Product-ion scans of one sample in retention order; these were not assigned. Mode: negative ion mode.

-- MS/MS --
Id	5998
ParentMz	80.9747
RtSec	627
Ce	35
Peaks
77.5219 [8975]
65.8297 [10000]
65.3811 [8057]
63.5748 [9141]
61.9632 [8389]
59.6094 [9985]
58.1595 [7754]
56.1811 [7632]
54.6555 [8179]
50.1473 [8101]

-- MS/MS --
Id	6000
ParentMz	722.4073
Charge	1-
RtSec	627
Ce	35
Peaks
484.2769 [308]
297.1528 [2375]
258.2425 [255]
257.2393 [1184]
256.2365 [5776]
255.2340 [10000]
254.2206 [5615]
253.2171 [5747]
227.2018 [205]
171.0060 [522]
152.9956 [1691]
78.9588 [701]

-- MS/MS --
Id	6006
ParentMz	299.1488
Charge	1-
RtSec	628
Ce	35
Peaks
299.1493 [10000]
186.0242 [258]
186.0157 [1409]
185.0165 [740]
185.0078 [4998]
184.0149 [1171]
183.0119 [818]
119.0497 [114]

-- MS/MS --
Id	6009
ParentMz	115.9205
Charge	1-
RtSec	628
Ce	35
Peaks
115.9204 [6040]
99.9255 [10000]
91.0970 [881]
83.0256 [756]

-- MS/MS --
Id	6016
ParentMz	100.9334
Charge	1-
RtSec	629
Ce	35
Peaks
92.8570 [8032]
82.0970 [8145]
70.5182 [7388]
62.1505 [7388]
55.6824 [8896]
54.2304 [10000]

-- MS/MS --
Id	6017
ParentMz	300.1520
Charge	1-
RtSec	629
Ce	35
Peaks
300.1510 [10000]
261.1183 [480]
187.0186 [738]
186.9506 [471]
186.0100 [1984]
185.0160 [777]
185.0074 [2446]
149.9995 [615]
149.9782 [451]
137.0648 [408]
72.8901 [441]
66.8912 [444]
58.0557 [444]

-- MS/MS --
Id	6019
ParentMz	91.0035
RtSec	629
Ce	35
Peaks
84.4787 [8599]
80.4956 [8652]
73.6949 [8223]
73.0059 [9102]
71.1527 [9839]
69.1971 [8735]
67.7674 [8887]
53.4440 [10000]
50.5799 [9092]

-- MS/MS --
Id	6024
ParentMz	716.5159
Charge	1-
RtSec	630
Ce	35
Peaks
716.5200 [4407]
479.2970 [206]
452.2790 [223]
283.2549 [565]
282.2519 [1796]
281.2486 [10000]
255.2338 [6133]
254.2206 [4143]
253.2172 [5278]
196.0379 [368]
140.0115 [660]
78.9588 [502]

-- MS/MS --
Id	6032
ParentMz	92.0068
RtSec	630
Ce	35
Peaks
78.1353 [9316]
55.3256 [10000]
52.1029 [9688]
50.6055 [9380]

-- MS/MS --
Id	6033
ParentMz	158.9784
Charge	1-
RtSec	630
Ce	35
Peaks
134.0621 [1219]
131.9093 [1073]
130.9834 [9844]
103.0506 [1035]
102.9884 [10000]
75.0049 [1329]
68.9953 [2915]
68.9688 [1237]

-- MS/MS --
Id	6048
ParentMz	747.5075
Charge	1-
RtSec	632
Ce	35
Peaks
747.5115 [10000]
297.1529 [3257]
283.2527 [1063]
282.2518 [3162]
281.2485 [7446]
255.2330 [1984]
255.2220 [1229]
254.2206 [6807]
253.2172 [9771]
171.0061 [604]
152.9955 [2013]
78.9588 [1111]

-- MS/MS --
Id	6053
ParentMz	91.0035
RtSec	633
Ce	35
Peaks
78.9199 [7471]
74.9595 [8037]
74.4035 [7354]
74.1857 [7788]
60.0611 [6636]
58.6650 [7051]
58.5230 [6997]
58.5212 [7334]
58.3996 [7222]
51.4188 [10000]

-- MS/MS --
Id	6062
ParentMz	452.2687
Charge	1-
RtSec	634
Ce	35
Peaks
452.2687 [1709]
256.2263 [280]
255.2234 [8770]
254.2206 [10000]
253.2172 [7769]
214.0485 [288]
140.0113 [241]
78.9586 [349]

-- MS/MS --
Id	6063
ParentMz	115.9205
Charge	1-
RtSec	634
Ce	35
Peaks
115.9204 [6753]
111.4271 [859]
99.9255 [10000]
90.1826 [765]
70.0976 [684]
64.6621 [734]

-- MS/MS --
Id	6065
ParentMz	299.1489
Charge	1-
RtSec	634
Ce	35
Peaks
299.1462 [10000]
284.8154 [220]
253.2325 [277]
186.8502 [265]
186.0155 [948]
185.0166 [874]
185.0078 [5679]
184.0151 [1274]
183.0121 [684]
119.1611 [224]
58.9738 [207]
58.9142 [208]
57.9113 [215]

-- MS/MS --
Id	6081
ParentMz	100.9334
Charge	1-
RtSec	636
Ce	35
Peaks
96.3617 [10000]
79.1239 [9512]

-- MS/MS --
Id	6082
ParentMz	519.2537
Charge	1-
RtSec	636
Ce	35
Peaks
501.9767 [263]
451.2659 [4539]
450.2628 [906]
334.9930 [393]
328.8083 [274]
314.9865 [710]
255.2228 [393]
254.2206 [10000]
253.2172 [7407]

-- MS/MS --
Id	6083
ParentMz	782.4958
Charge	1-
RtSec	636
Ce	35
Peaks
715.5128 [203]
714.5080 [3960]
478.2947 [266]
309.1737 [216]
281.2486 [4028]
253.2172 [10000]
140.0116 [306]
78.9587 [288]

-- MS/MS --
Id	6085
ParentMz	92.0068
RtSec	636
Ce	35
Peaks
84.7390 [8706]
75.2308 [9287]
67.5008 [8838]
65.7075 [9170]
57.3696 [10000]

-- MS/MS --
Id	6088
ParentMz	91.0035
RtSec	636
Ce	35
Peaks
87.1270 [8691]
74.1590 [8813]
60.3990 [10000]
57.5867 [8911]
55.9765 [8989]
55.9567 [8247]
52.3596 [9253]
51.8160 [8193]
50.6368 [9683]

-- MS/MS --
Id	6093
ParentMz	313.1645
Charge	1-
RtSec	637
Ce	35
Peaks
313.1650 [10000]
200.0315 [130]
199.0232 [295]
186.0160 [427]
185.0167 [997]
185.0078 [6172]
184.0154 [1588]
183.0119 [1235]
171.9996 [223]
119.0496 [145]
81.9527 [165]

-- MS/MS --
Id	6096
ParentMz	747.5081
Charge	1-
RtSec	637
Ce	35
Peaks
747.5116 [10000]
511.2921 [189]
297.1531 [385]
283.2520 [900]
282.2519 [2959]
281.2485 [7773]
255.2331 [1953]
255.2221 [1351]
254.2207 [7007]
253.2172 [9370]
171.0060 [457]
152.9956 [1904]
78.9588 [1033]
61.9881 [188]

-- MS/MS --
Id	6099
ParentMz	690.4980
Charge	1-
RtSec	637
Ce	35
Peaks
690.5005 [5693]
454.2845 [296]
453.2821 [288]
452.2786 [300]
257.2393 [1259]
256.2362 [3674]
255.2343 [8818]
254.2205 [10000]
253.2171 [9517]
227.2017 [231]
196.0378 [478]
140.0114 [779]
78.9587 [673]

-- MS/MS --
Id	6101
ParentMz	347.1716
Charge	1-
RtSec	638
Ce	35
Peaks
301.1666 [10000]
197.9980 [5386]
186.8241 [5718]
124.1458 [6289]
104.1330 [6016]
56.9104 [5991]

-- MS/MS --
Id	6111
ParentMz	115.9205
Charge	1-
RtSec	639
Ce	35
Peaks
115.9205 [7129]
109.2521 [569]
105.5119 [671]
99.9255 [10000]
89.3223 [628]
84.9684 [566]
81.5647 [581]
59.3900 [632]
54.2428 [659]
50.6212 [620]

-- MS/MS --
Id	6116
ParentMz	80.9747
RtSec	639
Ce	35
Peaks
73.8262 [10000]
61.5538 [8404]
59.2660 [9484]
59.0123 [8957]
56.9503 [9963]

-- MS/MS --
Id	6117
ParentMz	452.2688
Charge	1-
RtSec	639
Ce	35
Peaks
452.2683 [5020]
255.2230 [8530]
254.2205 [10000]
253.2171 [7935]
214.0484 [251]
198.0428 [485]
197.0413 [387]
196.0376 [1198]
142.0156 [205]
140.0116 [676]
78.9588 [1210]

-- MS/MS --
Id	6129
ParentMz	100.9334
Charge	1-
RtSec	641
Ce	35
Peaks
92.3695 [7207]
84.5088 [7627]
82.4016 [10000]
62.4795 [7510]
60.4199 [9004]

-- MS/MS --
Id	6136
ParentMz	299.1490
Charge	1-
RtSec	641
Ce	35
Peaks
299.1492 [10000]
186.0154 [1433]
185.0165 [1097]
185.0079 [5820]
184.0154 [856]
183.0119 [970]
166.8347 [462]
150.0118 [466]
150.0038 [817]
149.9856 [550]
115.9028 [393]

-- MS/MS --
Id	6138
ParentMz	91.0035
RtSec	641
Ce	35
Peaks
85.5647 [9707]
80.8366 [9819]
75.4571 [10000]
73.8957 [8311]
70.5359 [9243]

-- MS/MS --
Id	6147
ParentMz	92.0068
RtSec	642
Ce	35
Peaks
87.6373 [10000]
82.2567 [8896]
75.6790 [9717]
61.9175 [9414]
52.1903 [9604]

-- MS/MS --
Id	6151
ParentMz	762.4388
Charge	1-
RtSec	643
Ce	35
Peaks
312.1714 [250]
311.1685 [10000]
183.0120 [333]

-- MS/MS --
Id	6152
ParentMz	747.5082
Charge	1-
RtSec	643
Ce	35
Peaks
747.5119 [10000]
311.1683 [367]
297.1529 [374]
283.2551 [701]
282.2519 [3159]
281.2485 [8799]
255.2327 [2505]
255.2214 [858]
254.2206 [7471]
253.2172 [9590]
171.0060 [424]
152.9956 [2023]
78.9588 [1036]
61.9881 [303]

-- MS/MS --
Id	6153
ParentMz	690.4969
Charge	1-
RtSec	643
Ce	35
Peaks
690.5013 [4270]
454.2825 [206]
452.2780 [302]
257.2392 [826]
256.2362 [2620]
255.2338 [10000]
254.2206 [6411]
253.2172 [6694]
196.0378 [379]
140.0114 [616]
78.9588 [539]

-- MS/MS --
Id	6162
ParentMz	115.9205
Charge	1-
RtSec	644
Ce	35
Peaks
115.9204 [7515]
99.9256 [10000]
73.7520 [649]
66.4440 [842]
63.4000 [966]
50.3269 [688]

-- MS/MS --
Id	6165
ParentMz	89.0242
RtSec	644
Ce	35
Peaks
89.0241 [10000]
77.5105 [1301]
73.7934 [1379]
70.2143 [1371]
69.1464 [1388]
61.0709 [1268]
60.2806 [1421]
56.4796 [1521]
53.5409 [1506]

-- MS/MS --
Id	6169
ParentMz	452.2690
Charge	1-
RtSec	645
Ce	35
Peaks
452.2703 [7349]
396.8474 [906]
348.9870 [1020]
327.1128 [834]
255.2337 [6450]
255.2227 [6870]
254.2206 [10000]
253.2172 [8848]
197.0415 [837]
196.0378 [1351]
152.9952 [1846]
140.0113 [978]
91.0871 [836]
78.9586 [3574]

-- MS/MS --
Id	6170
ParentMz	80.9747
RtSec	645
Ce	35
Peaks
76.9531 [10000]

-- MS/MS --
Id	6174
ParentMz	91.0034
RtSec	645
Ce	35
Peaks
85.0278 [9658]
69.9336 [8774]
69.0564 [10000]
61.9588 [8862]

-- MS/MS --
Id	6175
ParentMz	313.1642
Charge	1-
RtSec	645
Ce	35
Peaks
313.1656 [10000]
199.0235 [155]
186.0247 [177]
186.0158 [1136]
185.0166 [848]
185.0079 [4807]
184.0152 [1377]
183.0119 [1016]
171.9999 [115]
119.0498 [101]

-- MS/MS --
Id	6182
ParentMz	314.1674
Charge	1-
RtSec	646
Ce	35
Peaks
314.1667 [10000]
187.0275 [139]
187.0193 [431]
186.0103 [1683]
185.0170 [452]
185.0079 [2751]
184.0154 [278]
183.0122 [129]
174.1653 [79]
113.8745 [82]
112.9854 [104]
81.9527 [107]
68.9953 [113]

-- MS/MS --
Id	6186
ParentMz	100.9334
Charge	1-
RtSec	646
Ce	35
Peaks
99.2854 [9858]
95.7176 [10000]
92.6168 [9092]
82.2697 [9648]
70.8841 [9023]
63.2804 [7925]
62.3826 [8662]
57.7013 [9487]
56.3752 [8706]
50.6955 [8760]

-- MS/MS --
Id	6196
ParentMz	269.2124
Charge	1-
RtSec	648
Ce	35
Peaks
269.2139 [6304]
248.9946 [5137]
136.9894 [4495]
130.9799 [4243]
116.9953 [5449]
114.0652 [4854]
108.9158 [4902]
73.8854 [4412]
59.0135 [10000]
58.9109 [4624]

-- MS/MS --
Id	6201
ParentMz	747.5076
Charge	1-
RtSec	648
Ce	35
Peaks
747.5123 [10000]
418.2431 [282]
283.2529 [753]
282.2520 [2681]
281.2485 [7432]
255.2328 [2159]
255.2218 [1005]
254.2206 [5298]
253.2172 [7256]
227.2015 [349]
171.0063 [355]
152.9954 [1801]
78.9588 [789]
61.9881 [216]

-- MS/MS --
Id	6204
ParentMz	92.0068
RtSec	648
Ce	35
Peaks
70.5178 [7964]
63.9821 [10000]
50.4273 [8154]

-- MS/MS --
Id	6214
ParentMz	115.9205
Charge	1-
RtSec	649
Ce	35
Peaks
115.9204 [6289]
99.9255 [10000]
74.9891 [615]
62.0167 [701]

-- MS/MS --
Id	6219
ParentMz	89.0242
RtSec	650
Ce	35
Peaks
89.0241 [10000]
68.0238 [1000]
62.2762 [1057]
52.2610 [1165]
51.2921 [1136]
51.1256 [1051]

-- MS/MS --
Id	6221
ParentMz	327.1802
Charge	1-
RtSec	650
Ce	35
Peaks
327.1809 [10000]
255.2327 [400]
242.9861 [1100]
199.0231 [887]
199.0067 [264]
186.0150 [676]
185.0167 [999]
185.0075 [4238]
184.0152 [1638]
183.0121 [1467]
150.0044 [428]
149.9892 [224]
123.8746 [187]

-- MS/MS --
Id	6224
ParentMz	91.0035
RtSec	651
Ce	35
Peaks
71.7534 [8618]
68.9479 [9551]
64.1712 [10000]

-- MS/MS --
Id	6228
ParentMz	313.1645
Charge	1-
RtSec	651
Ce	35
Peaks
313.1651 [10000]
199.0229 [152]
186.0244 [219]
186.0152 [1130]
185.0165 [712]
185.0078 [4736]
184.0149 [1272]
183.0118 [897]

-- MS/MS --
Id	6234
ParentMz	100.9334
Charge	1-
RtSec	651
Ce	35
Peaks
93.4156 [9360]
90.2301 [8896]
88.3353 [7666]
82.3848 [10000]
70.4264 [7471]
57.8231 [8457]
55.9449 [7632]

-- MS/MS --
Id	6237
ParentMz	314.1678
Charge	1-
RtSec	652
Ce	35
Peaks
314.1665 [10000]
305.3474 [345]
187.0193 [544]
186.0114 [1730]
185.0162 [558]
185.0076 [2837]
113.1201 [344]
79.1043 [297]

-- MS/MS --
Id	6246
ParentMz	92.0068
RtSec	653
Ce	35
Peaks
73.7817 [10000]
65.8311 [8154]
63.5650 [7437]
61.5310 [7798]

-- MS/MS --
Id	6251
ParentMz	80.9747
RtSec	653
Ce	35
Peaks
73.2738 [9302]
69.3380 [10000]

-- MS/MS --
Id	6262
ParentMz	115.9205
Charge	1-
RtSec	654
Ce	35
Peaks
115.9204 [6250]
102.9961 [680]
99.9256 [10000]
97.0548 [685]

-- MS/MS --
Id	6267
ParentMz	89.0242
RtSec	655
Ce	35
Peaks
89.0241 [10000]
75.2763 [1466]
74.8210 [1465]
70.1620 [1527]
68.2272 [1400]
58.1306 [1420]

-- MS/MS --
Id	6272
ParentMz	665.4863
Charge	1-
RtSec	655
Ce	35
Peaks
665.4888 [4351]
258.2423 [633]
257.2394 [1858]
256.2361 [3506]
255.2327 [3298]
230.2098 [1501]
229.2077 [5112]
228.2047 [10000]
227.2014 [9751]
199.1699 [1041]
196.0378 [321]
150.0073 [284]
140.0114 [470]
78.9585 [655]

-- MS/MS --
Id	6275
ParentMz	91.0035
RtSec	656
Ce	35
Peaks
80.8655 [10000]
61.0870 [8599]
60.8441 [9360]
60.8397 [8848]
57.3888 [8623]

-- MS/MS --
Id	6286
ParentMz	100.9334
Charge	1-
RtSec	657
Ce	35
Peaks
94.4399 [9248]
76.2726 [8623]
69.8778 [7837]
56.4434 [8760]
54.3263 [10000]

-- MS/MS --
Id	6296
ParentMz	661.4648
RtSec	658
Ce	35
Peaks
661.4645 [308]
452.2781 [320]
255.2329 [3582]
254.2206 [406]
253.2172 [565]
228.2049 [271]
227.2015 [10000]
196.0378 [213]
140.0115 [277]
78.9587 [235]

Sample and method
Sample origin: Vibrio cholerae
Instrument: Thermo Fusion Orbitrap
Method: rp neg
Strain: N16961 background
Material: bacterial cells
Dataset: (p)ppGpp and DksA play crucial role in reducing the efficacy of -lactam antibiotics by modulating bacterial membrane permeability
